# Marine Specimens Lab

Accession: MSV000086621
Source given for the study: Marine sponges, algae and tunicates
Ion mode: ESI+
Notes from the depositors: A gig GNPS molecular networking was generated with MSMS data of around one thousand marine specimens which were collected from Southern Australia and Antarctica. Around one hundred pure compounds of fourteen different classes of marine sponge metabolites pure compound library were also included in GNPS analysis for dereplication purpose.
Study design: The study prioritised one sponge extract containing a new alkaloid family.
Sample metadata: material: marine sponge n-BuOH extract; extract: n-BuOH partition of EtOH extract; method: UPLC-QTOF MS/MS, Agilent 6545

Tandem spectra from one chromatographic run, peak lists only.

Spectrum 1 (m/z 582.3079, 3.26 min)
very strong, >50%: [189.9577 415.2304]
medium, 5-20%: [191.9561 416.2354 417.2422]
weak, <5%: [159.0652 190.9595 190.9766 397.2314]

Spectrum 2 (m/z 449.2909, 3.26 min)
very strong, >50%: [109.0509 163.0147 195.0448 197.0245 399.2011 414.2191]
strong, 20-50%: [119.0330 124.9678 163.0329 355.2098 375.1997 387.2360 417.2199 431.2283]

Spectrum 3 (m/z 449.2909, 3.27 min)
very strong, >50%: [121.0084 175.0573 195.0438 369.2343 387.2330]
strong, 20-50%: [176.0609 198.0234 282.0926 301.1504 336.1676 372.1982 399.1988 400.2014 431.2327]

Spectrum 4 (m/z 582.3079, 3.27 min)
very strong, >50%: [189.9570 415.2329]
strong, 20-50%: [416.2358]
medium, 5-20%: [190.9580 341.1931 417.2351]
weak, <5%: [69.0252 191.9596 397.2195]

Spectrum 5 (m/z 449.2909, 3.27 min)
very strong, >50%: [195.0426 387.2327 431.2263]
strong, 20-50%: [93.0223 120.0051 196.0450 198.0264 206.0541 280.0999 317.1447 371.1970 375.1945 389.2059 418.2134]

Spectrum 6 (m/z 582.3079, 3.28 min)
very strong, >50%: [189.9571 415.2345]
strong, 20-50%: [416.2369]
medium, 5-20%: [190.9579]
weak, <5%: [97.0138 177.1043 342.1935 397.2158 417.2501]

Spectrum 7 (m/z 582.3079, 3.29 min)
very strong, >50%: [189.9585]
strong, 20-50%: [415.2355]
medium, 5-20%: [190.9600 416.2382]
weak, <5%: [191.9605]

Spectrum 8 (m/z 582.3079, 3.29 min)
very strong, >50%: [189.9567 415.2350]
medium, 5-20%: [190.9594 416.2405 417.2381]
weak, <5%: [354.2294]

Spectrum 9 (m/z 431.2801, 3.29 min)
very strong, >50%: [122.9920 124.9711 195.0426 197.0220 205.0615 301.1562]
strong, 20-50%: [93.9899 111.0292 145.0482 170.0522 179.0122 303.1699 357.1882 415.2296]

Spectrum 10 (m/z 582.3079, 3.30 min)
very strong, >50%: [189.9566]
strong, 20-50%: [415.2358]
medium, 5-20%: [190.9611 416.2374]
weak, <5%: [341.1932]

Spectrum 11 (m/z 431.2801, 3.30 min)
very strong, >50%: [93.9920 96.0391 119.0360 175.0563 189.0703 195.0457 197.0213 301.1604 359.1996 415.2255 417.2101]
strong, 20-50%: [161.0781 179.0201 205.0623]

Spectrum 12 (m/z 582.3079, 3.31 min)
very strong, >50%: [189.9570]
strong, 20-50%: [415.2349]
medium, 5-20%: [190.9591 416.2330]
weak, <5%: [105.0203 116.0005 173.0232 191.9653 342.2051 397.2238 417.2351]

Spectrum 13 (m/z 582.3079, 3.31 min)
very strong, >50%: [189.9561 415.2349]
strong, 20-50%: [416.2372]
medium, 5-20%: [190.9590]
weak, <5%: [69.0258 109.0404 121.0542 135.0270 236.0668 288.1390 372.2337 397.2326 417.2341 491.1874]

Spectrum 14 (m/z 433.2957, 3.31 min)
very strong, >50%: [359.2011 415.2350]
strong, 20-50%: [195.0399 360.2010]
medium, 5-20%: [95.0348 164.9938 197.0233 217.0212 249.0874 279.1168 299.1798 304.1494 371.2451 416.2362]

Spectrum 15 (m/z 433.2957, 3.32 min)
very strong, >50%: [95.9734 359.2019 360.2023 397.2178 415.2276]
strong, 20-50%: [56.9930 205.0407 279.1101 281.0840 345.1819 371.2464 372.2476 417.2232]
medium, 5-20%: [298.1177]

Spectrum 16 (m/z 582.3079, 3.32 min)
very strong, >50%: [189.9566]
strong, 20-50%: [415.2347 416.2358]
medium, 5-20%: [98.9925 190.9589]
weak, <5%: [144.0502 167.0893 179.0058 199.1026 201.8887 202.0732 417.2337]

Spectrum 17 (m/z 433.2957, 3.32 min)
very strong, >50%: [112.0635 173.0783 180.0071 240.1331 342.1742 359.2018 415.2291 417.2180]
strong, 20-50%: [69.0268 209.0561 249.0962 369.0963 371.2386 416.2318]

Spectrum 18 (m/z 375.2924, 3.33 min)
very strong, >50%: [69.0262 81.0238 95.0373 107.0361 109.0523 119.0341]
strong, 20-50%: [55.0146 67.0105 93.0226 105.0203 121.0507 123.0666 133.0489 149.0808]

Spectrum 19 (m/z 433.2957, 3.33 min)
very strong, >50%: [94.9940 109.0495 359.1990]
strong, 20-50%: [95.0384 112.0592 146.0573 163.0035 197.0194 361.2063 372.2362 416.2321]
medium, 5-20%: [129.0353 360.2145 415.2342]

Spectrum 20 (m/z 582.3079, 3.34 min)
very strong, >50%: [189.9568 415.2343]
strong, 20-50%: [416.2347]
medium, 5-20%: [190.9592 417.2390]
weak, <5%: [95.0400 105.0181 124.9685 197.0348 341.2056 397.2177 418.2373 447.1585]

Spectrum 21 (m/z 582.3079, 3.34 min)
very strong, >50%: [189.9581 415.2338]
strong, 20-50%: [416.2361]
medium, 5-20%: [417.2328]
weak, <5%: [69.0270 137.0816 149.0783 190.9590 215.9939 290.0090 397.2193 398.2181]

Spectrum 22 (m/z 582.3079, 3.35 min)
very strong, >50%: [189.9557 415.2327]
medium, 5-20%: [190.9581 416.2323 417.2399]
weak, <5%: [81.0229 93.0219 397.2158]

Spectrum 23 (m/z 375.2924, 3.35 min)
very strong, >50%: [55.0126 67.0104 81.0251 93.0205 95.0364 107.0365 109.0508 119.0332 133.0517]
strong, 20-50%: [69.0263 91.0065 121.0497 149.0809 159.0627]

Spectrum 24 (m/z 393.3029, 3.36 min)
very strong, >50%: [95.0374]
strong, 20-50%: [55.0133 68.9896 69.0244 81.0239 93.0214 105.0215 107.0362 109.0511 133.0498]
medium, 5-20%: [96.0403 111.0323 119.0355 121.0513]

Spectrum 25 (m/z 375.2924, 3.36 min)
very strong, >50%: [69.0258 81.0239 93.0218 95.0375 105.0203 107.0355 109.0518 133.0494]
strong, 20-50%: [67.0105 82.0278 111.0330 119.0328 121.0499 147.0619]

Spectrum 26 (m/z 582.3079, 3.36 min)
very strong, >50%: [189.9571]
strong, 20-50%: [415.2317]
medium, 5-20%: [190.9620 416.2339]
weak, <5%: [68.9893 106.9988 111.0268 145.0481 154.0302 218.0937 341.1917 417.2318 509.2091 522.2846]

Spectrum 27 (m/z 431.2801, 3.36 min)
very strong, >50%: [81.0238 93.0248 107.0364 122.9910 415.2298]
strong, 20-50%: [57.0301 69.0267 83.0368 121.0491 122.0564 124.9704 147.0623 301.1607 332.1672]

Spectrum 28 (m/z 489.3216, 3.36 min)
very strong, >50%: [55.0108 58.0238 79.9757 83.0400 85.0179 86.0510 104.0583 105.0202 122.9900 161.0772 281.0382 281.0802 471.2581 472.2646]

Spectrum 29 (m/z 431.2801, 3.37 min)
very strong, >50%: [81.0261 122.9905 135.0632 301.1669 415.2355]
strong, 20-50%: [71.0044 93.0210 93.9905 95.0381 105.0196 133.0099 139.0227 199.0941 341.1773]

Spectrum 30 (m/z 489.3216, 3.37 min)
very strong, >50%: [122.9872 133.0514 415.2448]
strong, 20-50%: [86.0541 107.0359 110.0150 121.0496 157.0444 177.0326 197.0252 227.0889 245.0942 392.1429 417.2325]

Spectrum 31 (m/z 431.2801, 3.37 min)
very strong, >50%: [122.9930 124.9691]
strong, 20-50%: [56.0180 70.0283 71.0387 79.9769 81.0266 95.0380 175.0897 195.0397 205.0640 219.0892 303.1684 359.1933]

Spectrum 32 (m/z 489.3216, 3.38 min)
very strong, >50%: [86.0512 397.2020 428.2673 471.2551 472.2645]
strong, 20-50%: [104.0596 119.0356 136.9962 261.0906 311.1496 371.1790 427.2584 427.2789 431.2051]

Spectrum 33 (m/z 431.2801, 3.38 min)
very strong, >50%: [122.9888]
strong, 20-50%: [91.0103 147.0650 301.1611 415.2340]
medium, 5-20%: [55.0147 124.9708 175.0487 178.0762 208.0676 231.1146 241.1393 358.1689 360.2067]

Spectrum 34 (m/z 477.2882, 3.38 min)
very strong, >50%: [122.9900]
strong, 20-50%: [138.9836]
medium, 5-20%: [60.0420 86.0518 93.9894 98.9943 104.0579 119.0333 124.9714 133.0519 137.0440 139.9892 245.0963 253.0515]

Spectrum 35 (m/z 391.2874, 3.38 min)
very strong, >50%: [81.0240 93.0221 95.0371 107.0365 109.0511 133.0488]
strong, 20-50%: [55.0133 69.0270 91.0055 105.0207 119.0342 121.0503 147.0642 159.0618]

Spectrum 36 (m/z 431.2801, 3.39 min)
very strong, >50%: [122.9905]
strong, 20-50%: [55.0135 69.0270 81.0235 93.0214 159.0654 175.0570 180.9929 369.2169 415.2328 416.2383]
medium, 5-20%: [107.0347 137.9758 301.1578]

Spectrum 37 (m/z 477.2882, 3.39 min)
very strong, >50%: [122.9911]
strong, 20-50%: [104.0577 138.9849]
medium, 5-20%: [56.9927 71.0066 106.9981 123.9918 149.0065 189.0345 205.0623 245.0994 253.0532 299.1418 302.1292]

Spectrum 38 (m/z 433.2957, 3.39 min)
very strong, >50%: [95.0359 139.0230 415.2341]
strong, 20-50%: [69.0268 83.0029 109.0161 109.0503 131.0352 173.0742 359.2061]
medium, 5-20%: [103.0026 124.9675 232.0821 416.2405]

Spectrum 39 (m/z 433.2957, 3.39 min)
very strong, >50%: [76.9909 106.0217 109.0523 150.0461 157.0528 360.1622 415.2348 416.2287]
strong, 20-50%: [79.0088 81.0256 126.0050 149.0485 341.1652 348.1297]

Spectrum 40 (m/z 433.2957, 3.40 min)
very strong, >50%: [415.2294]
strong, 20-50%: [107.0389 109.0119 237.0525 261.0963 341.1924 348.1378]
medium, 5-20%: [131.0306 137.0846 199.0979 244.0773 301.1363 380.2510 416.2539]

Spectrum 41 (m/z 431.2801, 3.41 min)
very strong, >50%: [95.0400 122.9904 124.9678]
strong, 20-50%: [81.0245 107.0358 120.0378 121.0100 131.0336 159.0613 201.1016 237.0491 277.0668 301.1607 415.2310]

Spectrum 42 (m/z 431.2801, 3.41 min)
very strong, >50%: [122.9895]
strong, 20-50%: [68.9915 124.9707 301.1630]
medium, 5-20%: [67.0123 95.0372 107.0359 133.0451 164.0050 195.0085 205.0647 255.1175 301.1274 397.3071]

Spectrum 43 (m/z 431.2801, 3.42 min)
very strong, >50%: [122.9906 124.9677]
medium, 5-20%: [93.9919 108.0426 125.9698 174.9669 289.1192 301.1620 302.1556 371.2394 415.2306]
weak, <5%: [79.9764 369.2292 416.2477]

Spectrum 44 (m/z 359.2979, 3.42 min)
very strong, >50%: [55.0140 67.0104 81.0242 95.0386 107.0345 109.0507 121.0490]
strong, 20-50%: [56.9939 69.0257 83.0384 93.0230 105.0228 119.0352 147.0642]

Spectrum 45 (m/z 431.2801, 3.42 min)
very strong, >50%: [122.9902 124.9722]
strong, 20-50%: [69.0274 80.9914 301.1600]
medium, 5-20%: [93.9895 105.0170 123.9641 123.9990 125.9780 341.1823 343.1722 413.2133 415.2411]

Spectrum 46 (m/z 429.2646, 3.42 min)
very strong, >50%: [122.9910]
strong, 20-50%: [124.9699 299.1421]
medium, 5-20%: [93.9900 174.0508 201.0506 300.1467 301.1617]
weak, <5%: [123.9909 125.0428 188.9929 257.1273 413.2193 415.2286]

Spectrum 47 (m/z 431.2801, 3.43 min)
very strong, >50%: [122.9901]
strong, 20-50%: [124.9685 301.1644]
medium, 5-20%: [70.0300 123.9948 135.0598 302.1671]

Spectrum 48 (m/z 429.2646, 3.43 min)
very strong, >50%: [122.9915 124.9720]
strong, 20-50%: [301.1585]
medium, 5-20%: [95.0346 195.0488 283.1469 299.1407 300.1470 302.1566 343.1687]
weak, <5%: [80.9855 91.0056 123.9984 163.0152]

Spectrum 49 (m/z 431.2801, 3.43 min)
very strong, >50%: [122.9912 124.9693]
strong, 20-50%: [123.9923 301.1607]
medium, 5-20%: [79.9806 95.0350 125.9722 126.9742 160.0739 279.1099 293.0774 302.1573 415.2398]
weak, <5%: [261.0860]

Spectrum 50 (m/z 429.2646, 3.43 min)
very strong, >50%: [122.9912 124.9723]
strong, 20-50%: [174.0506 301.1591]
medium, 5-20%: [54.9792 93.0234 123.9921 148.9534 175.0538 200.0609 228.0925 299.1463 300.1433 302.1588]

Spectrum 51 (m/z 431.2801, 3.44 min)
very strong, >50%: [122.9912]
strong, 20-50%: [124.9702 283.1526 301.1610]
medium, 5-20%: [81.0258 105.0166 125.9740 151.0221 176.9880 243.1110 330.1902]
weak, <5%: [86.0204 119.0353 137.0844]

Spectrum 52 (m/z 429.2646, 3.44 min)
very strong, >50%: [122.9903 124.9703]
strong, 20-50%: [299.1439 301.1600]
medium, 5-20%: [70.0283 95.0359 105.0222 125.9712 174.0490 175.0489 195.0442 281.0767 302.1637 343.1749]

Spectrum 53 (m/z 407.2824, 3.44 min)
very strong, >50%: [67.0116 69.0255 81.0243 95.0372 105.0196 107.0359 133.0493]
strong, 20-50%: [55.0145 93.0244 109.0519 111.0327 121.0485 123.0648 159.0642]

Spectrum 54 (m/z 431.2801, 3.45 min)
very strong, >50%: [122.9884 124.9694 301.1577]
strong, 20-50%: [302.1641]
medium, 5-20%: [124.1521 169.0341 176.0470 341.1885 387.4624 415.2397 416.2410]

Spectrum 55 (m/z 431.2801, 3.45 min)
very strong, >50%: [122.9911]
strong, 20-50%: [69.0260 124.9692 301.1629]
medium, 5-20%: [93.0276 93.9897 109.0521 137.0446 193.0251 282.0788 304.1622 413.2151 415.2364 416.2295]

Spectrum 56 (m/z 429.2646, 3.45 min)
very strong, >50%: [122.9905 124.9702 301.1577]
strong, 20-50%: [123.9931]
medium, 5-20%: [69.0271 93.0229 93.9932 94.9587 95.0011 125.9708 133.0477 137.0772 299.1435 302.1695]

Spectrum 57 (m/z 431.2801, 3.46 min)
very strong, >50%: [122.9913 124.9695]
strong, 20-50%: [93.9897 301.1591]
medium, 5-20%: [79.0096 80.9856 119.0361 144.9816 165.0347 245.1367 302.1612 303.1688 344.1744 371.2393]

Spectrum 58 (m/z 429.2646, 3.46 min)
very strong, >50%: [122.9922 124.9712]
strong, 20-50%: [301.1554]
medium, 5-20%: [123.9925 135.0602 159.0696 299.1376 341.1908]
weak, <5%: [72.0335 126.0831 185.0754 189.0686 217.0262 341.1569]

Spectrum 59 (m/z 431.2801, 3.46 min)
very strong, >50%: [122.9908 124.9707]
strong, 20-50%: [69.0293 95.9709 112.0339 301.1620]
medium, 5-20%: [65.9808 93.9696 107.0422 179.0168 247.1224 261.0851 341.1569 344.1717]

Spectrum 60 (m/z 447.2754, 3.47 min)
very strong, >50%: [122.9905]
strong, 20-50%: [123.9925 124.9705 125.9747 151.0163 163.0955 213.0730 253.0431 429.2052]
medium, 5-20%: [95.0389 254.0511 259.1103 299.1357 431.2341]

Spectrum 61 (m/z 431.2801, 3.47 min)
very strong, >50%: [81.0255 101.0094 122.9905 125.9758 172.0659 229.1021 245.1112 359.2149]
strong, 20-50%: [95.0360 149.0490 206.1037 301.1611 313.1622 416.2372]

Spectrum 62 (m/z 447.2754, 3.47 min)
very strong, >50%: [122.9892 124.9708]
strong, 20-50%: [67.0122 79.9770 92.9894 95.0370 100.0103 119.0363 135.0313 151.0961 285.1352 416.1913]
medium, 5-20%: [69.0251 118.9972]

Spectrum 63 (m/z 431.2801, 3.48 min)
very strong, >50%: [122.9894 124.9704 161.0758]
strong, 20-50%: [81.0243 95.0331 123.0298 135.0220 259.1273 301.1662 372.2461 415.2372 417.2074]
medium, 5-20%: [259.1106 415.2567]

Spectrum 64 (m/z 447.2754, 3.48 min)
very strong, >50%: [55.0129 122.9911 124.9705]
strong, 20-50%: [92.9819 93.0218 93.9917 107.9166 132.0021 198.0354 225.0462 243.1171 279.0698 317.1568]
medium, 5-20%: [285.1163]

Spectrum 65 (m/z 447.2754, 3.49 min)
very strong, >50%: [122.9907 124.9678]
strong, 20-50%: [81.0235 95.0418 105.9909 123.9920]
medium, 5-20%: [79.9790 91.0054 121.0090 135.0236 135.9937 229.0898 242.1082 431.2207]

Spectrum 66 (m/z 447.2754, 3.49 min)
very strong, >50%: [122.9920]
strong, 20-50%: [95.0386 124.9699 149.0053]
medium, 5-20%: [76.9957 80.9850 81.0258 93.9913 105.9896 205.0621 253.0466 260.1083 285.1290 386.2240]

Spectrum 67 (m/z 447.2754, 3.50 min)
very strong, >50%: [122.9897 124.9697]
strong, 20-50%: [67.0114 81.0226 95.0379 105.9917 223.0643]
medium, 5-20%: [96.0383 123.0265 164.0223 189.0728 253.0475 339.1706 385.2232]

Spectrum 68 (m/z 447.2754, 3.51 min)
very strong, >50%: [122.9905 124.9722]
strong, 20-50%: [108.0381]
medium, 5-20%: [81.0272 95.0398 95.9740 105.9913 109.0519 113.0424 125.0018 127.9734 149.0012 197.0196 207.0677]

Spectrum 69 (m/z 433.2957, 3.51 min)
very strong, >50%: [85.0183 415.2342]
strong, 20-50%: [56.9910 96.0422 121.0563 123.9610 136.9957 218.1400 262.0878 277.0714 378.2144 416.2375]
medium, 5-20%: [135.0637 359.1945]

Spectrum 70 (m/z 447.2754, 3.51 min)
very strong, >50%: [122.9913 124.9718]
strong, 20-50%: [123.9923 137.9737 253.0475 279.0597]
medium, 5-20%: [69.0260 95.0360 105.0219 180.9932 299.1365 367.3489 429.2462 431.2188]

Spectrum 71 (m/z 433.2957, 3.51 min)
very strong, >50%: [68.9894 193.1086 213.0703 310.1143 359.1995 360.2141 371.2453 415.2268 416.2348 417.2322 417.2510]
strong, 20-50%: [71.0032 160.0744 343.1992]

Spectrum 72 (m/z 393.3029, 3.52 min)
very strong, >50%: [69.0265 81.0231 95.0372 107.0368 109.0521]
strong, 20-50%: [55.0142 67.0110 68.9898 83.0395 93.0212 96.0415 97.0173 105.0203]
medium, 5-20%: [145.0483]

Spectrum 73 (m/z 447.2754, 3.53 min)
very strong, >50%: [122.9897 124.9672]
strong, 20-50%: [95.0338 182.0504]
medium, 5-20%: [67.0124 71.0051 107.0362 134.9915 151.0182 151.9384 165.0749 173.0408 263.0298 317.1539]

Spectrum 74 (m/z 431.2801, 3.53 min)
very strong, >50%: [122.9925]
strong, 20-50%: [93.0207 95.0380 123.9635 124.9685 205.0647 301.1584]
medium, 5-20%: [79.0109 210.0744 263.0689 302.1610 342.1864 359.2000 415.2274]

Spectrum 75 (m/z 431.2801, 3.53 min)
very strong, >50%: [122.9927]
strong, 20-50%: [95.0367 109.0526 124.9676 301.1565]
medium, 5-20%: [71.0029 81.0246 106.9961 201.1076 302.1660 303.1028 325.1517 415.2292 416.2229]

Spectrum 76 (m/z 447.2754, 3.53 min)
very strong, >50%: [81.0230 122.9905]
strong, 20-50%: [95.0357 124.9713 126.0759 135.9376 137.9733 195.0652 253.0464 257.0616 308.1150 317.1641 387.2294]
medium, 5-20%: [107.0387]

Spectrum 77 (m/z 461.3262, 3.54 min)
very strong, >50%: [122.9925 415.2349]
strong, 20-50%: [79.9770 85.0517 86.0481 133.0150 136.9921 137.0041 149.0403 180.9777 259.0229 317.1530 341.1892 397.2124]

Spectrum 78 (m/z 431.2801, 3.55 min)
very strong, >50%: [122.9891 124.9691 301.1536 301.1693 302.1609 325.1571]
strong, 20-50%: [81.0224 95.0349 135.0634 385.2286]
medium, 5-20%: [145.0440 148.0714 358.2091 369.2197]

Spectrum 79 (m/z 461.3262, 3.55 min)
very strong, >50%: [415.2308]
strong, 20-50%: [149.0436 317.1549 399.2694 416.2386]
medium, 5-20%: [81.0251 122.9960 210.9854 222.9811 318.1567 341.1701 389.1277 414.4372 417.2399]

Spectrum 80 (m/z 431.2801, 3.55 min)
very strong, >50%: [122.9886 301.1603]
strong, 20-50%: [55.0148 93.9886 99.9885 121.0112 124.9703 160.0292 162.0461 244.0987 302.1613 324.1418]
medium, 5-20%: [91.0048 123.0640]

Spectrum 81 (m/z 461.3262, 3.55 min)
very strong, >50%: [415.2339]
strong, 20-50%: [136.0259]
medium, 5-20%: [92.9844 105.0189 136.9957 138.9833 223.0072 238.9768 259.1054 317.1518 373.1768 397.2190 399.2697 416.2365]

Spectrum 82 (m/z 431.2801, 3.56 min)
very strong, >50%: [122.9919]
strong, 20-50%: [124.9701 138.0091 301.1575 371.2427 415.2267]
medium, 5-20%: [56.9927 123.9940 178.9428 215.0818 279.0995 285.1286 303.1877 357.1885]

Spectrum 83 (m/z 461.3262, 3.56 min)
very strong, >50%: [415.2318 416.2348]
strong, 20-50%: [136.0328 397.2240]
medium, 5-20%: [123.9949 143.0308 218.9893 224.9791 238.9784 257.1389 331.1713 342.1866 373.1708 389.1368]

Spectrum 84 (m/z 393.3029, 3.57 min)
very strong, >50%: [81.0250 93.0230 95.0378 109.0495]
strong, 20-50%: [55.0139 67.0115 69.0257 79.0087 97.0541 107.0366 123.0649 135.0259]
medium, 5-20%: [121.0503 123.0273]

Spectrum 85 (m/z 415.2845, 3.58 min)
very strong, >50%: [217.9808 278.0885]
strong, 20-50%: [98.0445 134.0446 136.0344 397.2273 397.2659]
medium, 5-20%: [399.2182]

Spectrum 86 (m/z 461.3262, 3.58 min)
very strong, >50%: [415.2295]
medium, 5-20%: [93.0209 121.0542 123.9974 138.9802 165.0338 175.0156 199.0906 243.1493 342.1855 361.1406 416.2371 417.2406 443.2176]

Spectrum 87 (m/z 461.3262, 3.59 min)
very strong, >50%: [415.2307]
strong, 20-50%: [416.2371 417.2313]
medium, 5-20%: [81.0215 219.0470 235.0960 317.1548 359.1719 387.2314 397.2183 397.2411 399.1910 399.2804 429.2104]

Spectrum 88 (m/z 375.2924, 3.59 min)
very strong, >50%: [95.0378]
strong, 20-50%: [81.0245 93.0217 105.0209 107.0359 109.0512 119.0342 121.0481 133.0497 147.0647]
medium, 5-20%: [56.9931 69.0261 145.0467 161.0773]

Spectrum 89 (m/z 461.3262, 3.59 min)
very strong, >50%: [415.2294]
strong, 20-50%: [416.2305]
medium, 5-20%: [122.9884 125.9860 161.0782 168.0251 189.9688 318.1553 324.1747 388.2559 400.2842 416.1863 416.2558 417.2266]

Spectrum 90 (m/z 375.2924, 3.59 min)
very strong, >50%: [55.0152 67.0113 81.0253 95.0389 105.0223 107.0390 109.0525 121.0499]
strong, 20-50%: [93.0229 119.0375 133.0497 135.0652 147.0649 161.0815]

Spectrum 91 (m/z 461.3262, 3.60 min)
very strong, >50%: [415.2299]
medium, 5-20%: [121.0487 223.0480 244.0289 266.9800 317.1504 398.2242 416.2297 429.2396]
weak, <5%: [231.9964 388.2332 399.2866 416.6869 429.2182]
